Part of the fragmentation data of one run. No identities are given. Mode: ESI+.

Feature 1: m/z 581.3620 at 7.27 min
+++ over 50% at m/z 299.128.
++ 10 to 50% at m/z 581.364.
+ up to 10% at m/z 95.085, 133.089, 133.102, 135.081, 177.163, 187.149, 189.169, 191.181, 203.180, 207.066, 211.109, 217.190, 241.200, 281.227, 300.129, 300.142, 324.295, 333.220, 337.141, 521.339.

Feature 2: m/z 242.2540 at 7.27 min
+++ over 50% at m/z 71.087.
++ 10 to 50% at m/z 57.070, 130.160, 170.100, 185.127, 226.081.
+ up to 10% at m/z 57.074, 72.087, 72.095, 81.074, 85.103, 130.173, 168.096, 172.118, 184.112, 185.115, 186.107, 186.129, 187.144, 199.135, 200.138, 227.085.

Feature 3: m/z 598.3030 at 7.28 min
+++ over 50% at m/z 299.128.
++ 10 to 50% at m/z 89.061, 133.083, 300.132.
+ up to 10% at m/z 121.064, 133.090, 135.082, 161.095, 175.146, 177.121, 177.166, 203.179, 255.139, 309.138, 343.147, 343.159, 387.185, 405.355, 423.368, 431.202, 484.330, 581.294.

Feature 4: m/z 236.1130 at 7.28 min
+++ over 50% at m/z 221.120.
++ 10 to 50% at m/z 222.126.
+ up to 10% at m/z 95.085, 133.105, 204.079, 208.109, 208.119, 220.110, 220.119.

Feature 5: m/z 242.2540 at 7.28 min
+++ over 50% at m/z 71.085.
++ 10 to 50% at m/z 57.068, 57.072, 71.093, 130.160, 131.164, 185.118.
+ up to 10% at m/z 72.089, 104.051, 129.073, 130.070, 136.071, 158.104, 170.102, 171.100, 182.120, 184.110, 186.121, 198.134, 212.143, 225.075, 227.166.

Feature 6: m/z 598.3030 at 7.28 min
+++ over 50% at m/z 299.129.
++ 10 to 50% at m/z 89.059, 133.088, 300.133.
+ up to 10% at m/z 109.108, 133.102, 135.081, 189.165, 202.106, 203.185, 217.197, 227.184, 247.216, 299.099, 343.150, 343.171, 395.055, 405.348, 406.719, 484.331, 491.241, 581.310.

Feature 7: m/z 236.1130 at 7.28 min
+++ over 50% at m/z 221.120.
++ 10 to 50% at m/z 222.125.
+ up to 10% at m/z 103.039, 107.049, 119.085, 123.087, 136.117, 159.121, 190.136, 191.074, 193.089, 195.103, 206.090, 206.106, 207.106, 208.104, 208.114, 219.100, 220.113, 220.127.

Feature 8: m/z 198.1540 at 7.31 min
+++ over 50% at m/z 116.107.
++ 10 to 50% at m/z 88.075, 116.116.
+ up to 10% at m/z 55.055, 69.073, 71.049, 71.084, 74.062, 88.082, 98.098, 99.078, 116.980, 117.108, 117.116, 141.072, 143.088, 168.092, 169.082, 172.062, 182.103, 183.082, 184.121.

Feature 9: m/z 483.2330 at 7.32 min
+++ over 50% at m/z 117.091.
++ 10 to 50% at m/z 57.034, 59.047, 169.096, 169.139, 234.242, 235.155, 287.153, 295.144, 313.164, 317.143, 320.181, 357.201, 363.178, 401.183, 417.286, 424.156, 424.216, 425.153, 425.219, 465.156, 465.220.

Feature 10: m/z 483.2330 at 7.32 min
+++ over 50% at m/z 117.092.
++ 10 to 50% at m/z 59.049, 100.033, 100.123, 117.100, 213.158, 214.185, 226.183, 245.125, 256.073, 299.163, 303.074, 384.194, 403.079, 419.204, 424.225, 425.227, 437.240, 443.210, 448.083, 465.223, 467.290.

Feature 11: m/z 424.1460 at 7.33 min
+++ over 50% at m/z 380.184.
++ 10 to 50% at m/z 299.089, 381.185.
+ up to 10% at m/z 93.071, 109.102, 137.139, 210.187, 283.153, 299.224, 300.090, 300.100, 309.287, 309.301, 310.292, 310.306, 336.197, 337.196, 371.044.

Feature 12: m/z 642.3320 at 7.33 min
+++ over 50% at m/z 299.129.
++ 10 to 50% at m/z 133.086, 177.113, 300.131.
+ up to 10% at m/z 89.061, 132.063, 134.092, 135.077, 135.086, 161.097, 211.113, 255.135, 265.166, 310.141, 343.155, 344.162, 387.180, 431.209, 538.284, 625.315, 625.349, 626.327.

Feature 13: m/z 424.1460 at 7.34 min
+++ over 50% at m/z 380.183.
++ 10 to 50% at m/z 210.186, 299.091, 309.294, 310.294, 381.187.
+ up to 10% at m/z 95.087, 109.102, 110.105, 147.115, 163.157, 175.149, 211.187, 230.202, 242.096, 299.233, 300.081, 300.100, 311.304, 336.184, 336.197, 383.192.

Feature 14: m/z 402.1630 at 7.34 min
+++ over 50% at m/z 121.028.
++ 10 to 50% at m/z 213.092, 259.097.
+ up to 10% at m/z 121.065, 122.033, 123.045, 161.059, 165.057, 185.096, 215.107, 217.089, 231.103, 241.086, 260.101.

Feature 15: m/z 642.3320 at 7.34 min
+++ over 50% at m/z 299.128.
++ 10 to 50% at m/z 133.086, 300.131, 625.323.
+ up to 10% at m/z 89.061, 121.064, 134.094, 135.083, 177.111, 184.073, 205.090, 211.116, 221.137, 343.147, 343.162, 344.169, 387.175, 431.207, 432.208, 511.218, 624.453, 626.332.

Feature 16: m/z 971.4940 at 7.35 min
+++ over 50% at m/z 439.357.
++ 10 to 50% at m/z 159.030, 317.051, 335.062, 353.072, 421.348, 440.361, 597.379.
+ up to 10% at m/z 141.014, 141.021, 177.040, 261.058, 321.082, 339.093, 354.075, 422.348, 457.365, 598.382, 615.389, 633.395, 809.432, 810.451.

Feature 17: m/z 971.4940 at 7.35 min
+++ over 50% at m/z 439.357.
++ 10 to 50% at m/z 317.051, 335.062, 353.071, 421.347, 440.361, 597.380.
+ up to 10% at m/z 141.020, 159.030, 177.042, 245.189, 261.062, 321.083, 354.079, 422.348, 457.372, 515.126, 598.382, 615.394, 633.396, 809.435, 810.445.

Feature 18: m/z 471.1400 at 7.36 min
+++ over 50% at m/z 149.024, 189.055, 207.065, 297.040, 355.081.
++ 10 to 50% at m/z 247.097, 298.044, 356.083.
+ up to 10% at m/z 121.030, 150.025, 150.037, 171.044, 190.060, 208.070, 248.096, 248.106, 265.107, 337.069, 339.084, 395.109, 413.126, 414.125.

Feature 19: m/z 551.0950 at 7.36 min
+++ over 50% at m/z 229.049.
++ 10 to 50% at m/z 149.023, 179.033, 207.066, 230.053, 413.123.
+ up to 10% at m/z 135.055, 157.054, 171.006, 180.037, 245.134, 297.039, 355.083, 363.107, 380.707, 385.073, 385.092, 424.229, 435.108, 477.653, 511.138, 511.159.

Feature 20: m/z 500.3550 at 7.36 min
+++ over 50% at m/z 117.088, 117.095.
++ 10 to 50% at m/z 59.050, 115.074, 152.112, 157.119, 175.132, 233.177, 500.357.
+ up to 10% at m/z 99.082, 141.088, 149.019, 213.165, 231.123, 243.139, 353.227, 353.238, 372.195, 419.062, 455.301, 482.365, 483.165.

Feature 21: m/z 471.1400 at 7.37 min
+++ over 50% at m/z 149.023, 189.055, 207.066, 297.039, 355.081.
++ 10 to 50% at m/z 247.097, 339.088, 356.086.
+ up to 10% at m/z 121.032, 143.049, 150.028, 171.046, 190.061, 208.069, 248.095, 265.108, 281.041, 298.041, 298.058, 337.072, 413.125, 414.128.

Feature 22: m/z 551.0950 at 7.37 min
+++ over 50% at m/z 229.048.
++ 10 to 50% at m/z 149.023, 179.032, 207.065.
+ up to 10% at m/z 135.045, 157.047, 171.007, 171.014, 180.040, 230.048, 230.059, 265.113, 305.063, 345.057, 363.109, 372.250, 385.095, 413.115, 413.144, 433.255, 435.102, 511.152.

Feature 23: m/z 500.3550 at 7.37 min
+++ over 50% at m/z 117.092.
++ 10 to 50% at m/z 59.049, 115.079, 175.135, 233.181.
+ up to 10% at m/z 59.054, 100.111, 118.096, 181.141, 207.063, 234.186, 258.102, 292.238, 335.213, 353.222, 353.237, 400.165, 402.205, 482.290, 482.338, 482.357, 500.358.

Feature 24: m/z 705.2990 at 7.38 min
+++ over 50% at m/z 705.309.
+ up to 10% at m/z 548.317, 647.333.

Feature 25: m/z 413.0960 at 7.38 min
+++ over 50% at m/z 149.024, 297.040.
++ 10 to 50% at m/z 189.057, 298.045, 355.082.
+ up to 10% at m/z 79.058, 121.030, 128.076, 150.025, 159.128, 190.058, 207.063, 207.076, 226.126, 241.051, 247.091, 247.101, 281.045, 350.273, 356.085, 378.256, 378.269.

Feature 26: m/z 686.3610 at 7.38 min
+++ over 50% at m/z 299.129.
++ 10 to 50% at m/z 89.059, 133.086, 300.132, 343.153, 669.352.
+ up to 10% at m/z 134.088, 135.079, 161.094, 177.112, 205.091, 211.109, 221.141, 265.162, 267.127, 325.139, 344.167, 387.184, 431.202, 431.218, 449.232, 670.349.

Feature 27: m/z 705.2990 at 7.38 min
+++ over 50% at m/z 705.307.
+ up to 10% at m/z 433.207.

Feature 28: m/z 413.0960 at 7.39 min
+++ over 50% at m/z 149.024, 297.041.
++ 10 to 50% at m/z 189.056, 207.066, 355.082.
+ up to 10% at m/z 100.116, 121.023, 121.031, 133.033, 150.024, 207.077, 207.135, 208.075, 226.167, 241.046, 241.057, 278.131, 298.043, 298.058, 356.089, 372.266, 379.126.

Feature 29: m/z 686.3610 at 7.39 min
+++ over 50% at m/z 299.128.
++ 10 to 50% at m/z 133.089, 177.115, 300.130, 343.155, 669.348.
+ up to 10% at m/z 89.059, 135.081, 135.087, 221.141, 265.167, 267.133, 344.158, 387.176, 388.183, 431.189, 431.213, 475.241, 575.306, 670.347, 670.371, 686.358.

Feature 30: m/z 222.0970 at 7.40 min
+++ over 50% at m/z 207.104.
++ 10 to 50% at m/z 206.097.
+ up to 10% at m/z 166.076, 179.089, 180.088, 191.078, 192.079, 208.106, 208.121.

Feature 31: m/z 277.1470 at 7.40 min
+++ over 50% at m/z 171.086, 201.044, 263.165.
++ 10 to 50% at m/z 79.053, 81.074, 91.057, 107.093, 119.083, 123.043, 133.100, 139.073, 150.098, 163.119, 175.116, 178.128, 195.914, 195.927, 219.133, 232.199, 236.115, 247.147, 269.135.

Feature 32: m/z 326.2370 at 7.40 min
+++ over 50% at m/z 156.102.
++ 10 to 50% at m/z 74.024, 83.085, 155.139, 162.142.
+ up to 10% at m/z 74.020, 85.071, 95.083, 111.045, 117.071, 126.125, 128.112, 135.051, 137.130, 145.100, 152.085, 193.124, 199.188, 210.977, 244.127, 263.091, 267.031.

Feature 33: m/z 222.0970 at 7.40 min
+++ over 50% at m/z 207.103.
++ 10 to 50% at m/z 206.095, 208.111.
+ up to 10% at m/z 165.073, 166.083, 179.086, 190.068, 191.073, 192.083, 206.103, 220.113.

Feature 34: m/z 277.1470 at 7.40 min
+++ over 50% at m/z 105.071, 119.088, 131.090, 195.086, 195.187, 201.043, 201.059, 219.135, 259.119.
++ 10 to 50% at m/z 81.074, 97.070, 105.034, 115.052, 121.101, 123.081, 159.110, 160.040, 168.133, 193.087, 203.088, 221.129, 222.131.

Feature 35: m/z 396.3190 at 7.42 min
+++ over 50% at m/z 254.212.
++ 10 to 50% at m/z 172.137, 255.216.
+ up to 10% at m/z 112.124, 123.082, 126.125, 126.132, 135.080, 136.089, 154.125, 154.138, 185.018, 197.069, 207.145, 224.236, 236.138, 240.196, 255.193, 255.229, 269.229, 296.109, 296.263.

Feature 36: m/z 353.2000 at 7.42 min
+++ over 50% at m/z 141.029, 155.091, 156.988, 205.119, 229.091, 229.122, 243.124, 265.133, 271.146, 296.239, 311.106, 318.195.
++ 10 to 50% at m/z 71.052, 96.082, 111.046, 125.099, 172.069, 173.104, 215.101, 219.084, 243.111, 297.053.

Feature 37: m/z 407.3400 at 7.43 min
+++ over 50% at m/z 95.087, 107.086, 109.102, 121.102, 123.117, 133.102, 135.117, 147.117, 161.134, 189.165, 201.164, 203.180, 215.182, 217.197, 269.228.
++ 10 to 50% at m/z 119.086, 149.133, 163.148, 191.181, 229.196, 243.210, 257.227.

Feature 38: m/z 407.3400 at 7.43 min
+++ over 50% at m/z 95.085, 107.086, 109.102, 119.086, 121.101, 133.101, 147.118, 189.165, 201.163, 203.180, 269.228.
++ 10 to 50% at m/z 135.117, 137.133, 149.133, 161.130, 163.147, 175.149, 177.165, 215.182, 217.195, 229.195, 255.210.

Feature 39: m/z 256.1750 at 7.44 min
+++ over 50% at m/z 185.121, 213.153.
++ 10 to 50% at m/z 184.113, 186.125, 198.131, 199.129, 199.138, 214.156, 227.168.
+ up to 10% at m/z 94.079, 142.078, 152.067, 157.092, 171.106, 187.151, 200.145, 211.050, 211.065, 212.146, 222.138, 226.163, 241.186.

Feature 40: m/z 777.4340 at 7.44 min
+++ over 50% at m/z 407.369.
++ 10 to 50% at m/z 189.166, 191.179, 203.181, 217.200, 408.372, 777.437.
+ up to 10% at m/z 95.093, 133.103, 141.027, 161.141, 163.150, 177.162, 201.163, 205.196, 215.179, 219.212, 229.203, 231.217, 271.251, 283.248, 425.382.

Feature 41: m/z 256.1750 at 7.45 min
+++ over 50% at m/z 185.122, 213.152.
++ 10 to 50% at m/z 184.113, 198.131, 199.142, 214.159, 227.168.
+ up to 10% at m/z 91.059, 157.086, 157.106, 171.108, 171.122, 186.125, 199.133, 200.140, 212.141, 212.153, 212.163, 215.121, 226.154, 226.166, 228.177.

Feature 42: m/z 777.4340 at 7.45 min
+++ over 50% at m/z 407.368.
++ 10 to 50% at m/z 177.169, 189.162, 191.180, 201.167, 203.181, 217.198, 408.372, 777.433.
+ up to 10% at m/z 95.086, 135.115, 147.117, 177.160, 187.150, 189.176, 205.190, 205.200, 229.190, 257.225, 271.247, 297.255, 425.372.

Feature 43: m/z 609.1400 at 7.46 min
+++ over 50% at m/z 229.047, 265.107.
++ 10 to 50% at m/z 207.065, 230.053.
+ up to 10% at m/z 119.091, 149.023, 207.086, 266.102, 266.115, 345.058, 421.170.

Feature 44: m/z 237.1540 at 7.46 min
+++ over 50% at m/z 137.098.
++ 10 to 50% at m/z 67.053, 91.055, 93.071, 95.087, 105.069, 107.082, 107.090, 109.102, 111.088, 119.089, 121.101, 123.081, 133.104, 151.112, 161.135, 195.128, 223.132.
+ up to 10% at m/z 121.107, 163.116, 175.150, 179.142.

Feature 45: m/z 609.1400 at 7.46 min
+++ over 50% at m/z 229.047, 265.107.
++ 10 to 50% at m/z 207.064.
+ up to 10% at m/z 103.080, 149.019, 149.030, 171.005, 185.062, 189.055, 208.067, 208.076, 212.100, 230.054, 266.108, 295.077, 385.103, 410.210, 441.077, 481.169, 490.226, 531.274, 556.420.

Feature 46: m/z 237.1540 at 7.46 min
+++ over 50% at m/z 95.086, 137.097.
++ 10 to 50% at m/z 67.056, 79.053, 91.060, 93.069, 107.091, 109.102, 111.078, 119.087, 119.095, 121.101, 121.107, 123.076, 123.084, 133.105, 151.112, 161.127, 161.138.
+ up to 10% at m/z 105.070, 107.083, 138.095.

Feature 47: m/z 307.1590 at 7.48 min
+++ over 50% at m/z 91.054, 105.071, 135.085, 179.069, 179.112, 187.153, 189.097, 209.076, 219.126, 222.143, 226.062, 243.196.
++ 10 to 50% at m/z 95.086, 107.093, 155.088, 163.121, 190.095, 197.988, 262.174, 264.148, 278.094, 289.102.

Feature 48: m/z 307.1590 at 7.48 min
+++ over 50% at m/z 129.069, 137.094, 143.089, 174.105, 225.096, 275.254.
++ 10 to 50% at m/z 99.104, 101.021, 131.090, 133.104, 135.089, 136.096, 152.109, 177.098, 189.131, 196.079, 197.091, 214.175, 238.176, 250.020, 250.154, 290.192.

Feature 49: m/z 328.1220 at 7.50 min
+++ over 50% at m/z 98.984, 203.069.
++ 10 to 50% at m/z 98.991, 107.093, 109.107, 123.042, 133.106, 141.128, 145.110, 152.071, 157.106, 161.105, 180.118, 181.048, 183.119, 187.122, 200.109, 204.986, 224.077, 247.149, 257.131, 275.198.

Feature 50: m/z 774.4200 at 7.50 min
+++ over 50% at m/z 299.131, 774.429.
++ 10 to 50% at m/z 89.057, 133.083, 133.091, 135.079, 299.115, 300.130, 343.151, 419.187, 431.203, 757.392, 758.395.
+ up to 10% at m/z 177.111, 205.084, 229.050, 309.201, 387.196, 388.158, 475.231, 510.233, 704.253.

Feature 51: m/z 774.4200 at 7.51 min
+++ over 50% at m/z 133.088, 299.127, 757.405.
++ 10 to 50% at m/z 89.065, 177.121, 299.139, 343.160, 387.152, 392.818, 442.732, 592.833, 606.226, 616.912, 625.341, 757.368, 758.356, 758.388.
+ up to 10% at m/z 132.935, 443.294, 456.145, 588.180, 756.343.

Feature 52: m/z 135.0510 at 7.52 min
+++ over 50% at m/z 77.039, 107.050.
++ 10 to 50% at m/z 91.054.
+ up to 10% at m/z 78.046, 79.054, 91.061, 95.052, 105.072, 108.048, 108.058, 115.049, 115.057, 119.052, 120.055, 120.062.

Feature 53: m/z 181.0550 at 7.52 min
+++ over 50% at m/z 98.961.
++ 10 to 50% at m/z 139.056, 140.052, 165.066, 166.079, 167.073.
+ up to 10% at m/z 77.043, 91.062, 99.976, 107.054, 113.040, 123.066, 127.060, 128.052, 135.078, 135.092, 141.058, 151.076, 153.069, 153.075, 165.075, 179.076.

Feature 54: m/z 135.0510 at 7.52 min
+++ over 50% at m/z 107.049.
++ 10 to 50% at m/z 77.039, 91.054.
+ up to 10% at m/z 78.045, 79.054, 79.059, 79.065, 95.050, 105.073, 108.054, 115.053, 117.077, 119.050, 120.060.

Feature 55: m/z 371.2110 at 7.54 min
+++ over 50% at m/z 152.113, 156.102, 201.098, 331.148, 333.288, 353.313.
++ 10 to 50% at m/z 58.067, 103.061, 111.083, 119.089, 161.143, 197.132, 227.057, 239.109, 239.177, 280.240, 302.180, 310.094, 313.239, 329.196, 330.191, 331.200.

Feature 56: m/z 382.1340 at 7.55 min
+++ over 50% at m/z 212.164, 257.077.
++ 10 to 50% at m/z 107.083, 112.077, 121.104, 126.133, 135.082, 161.063, 164.112, 194.161, 195.078, 197.088, 201.097, 207.125, 217.090, 250.090, 258.086, 281.094, 281.168, 295.126, 300.180, 304.184.

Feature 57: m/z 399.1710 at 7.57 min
+++ over 50% at m/z 267.127, 297.128, 327.143.
++ 10 to 50% at m/z 103.056, 135.078, 171.109, 181.055, 271.084, 283.110, 283.122, 284.119, 297.143, 317.120, 318.224, 327.152, 328.146, 339.286, 343.127, 343.140, 343.151, 359.171, 359.222.

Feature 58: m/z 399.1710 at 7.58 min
+++ over 50% at m/z 327.144.
++ 10 to 50% at m/z 113.064, 125.098, 173.075, 185.030, 207.071, 215.155, 247.074, 268.128, 269.060, 283.113, 297.130, 300.144, 317.125, 317.140, 327.128, 328.138, 328.153, 341.068, 343.135, 352.236, 359.226.

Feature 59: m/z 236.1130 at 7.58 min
+++ over 50% at m/z 221.120.
++ 10 to 50% at m/z 206.098, 220.115, 222.121.

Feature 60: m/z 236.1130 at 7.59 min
+++ over 50% at m/z 221.120.
++ 10 to 50% at m/z 220.113.
+ up to 10% at m/z 165.069, 179.085, 206.091, 222.118, 222.132, 234.128.

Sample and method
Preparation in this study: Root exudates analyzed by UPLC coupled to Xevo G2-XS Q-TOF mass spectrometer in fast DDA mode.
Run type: pooled QC
Data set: CoverCrop RootExudates LCMS/MS DDA
Accession: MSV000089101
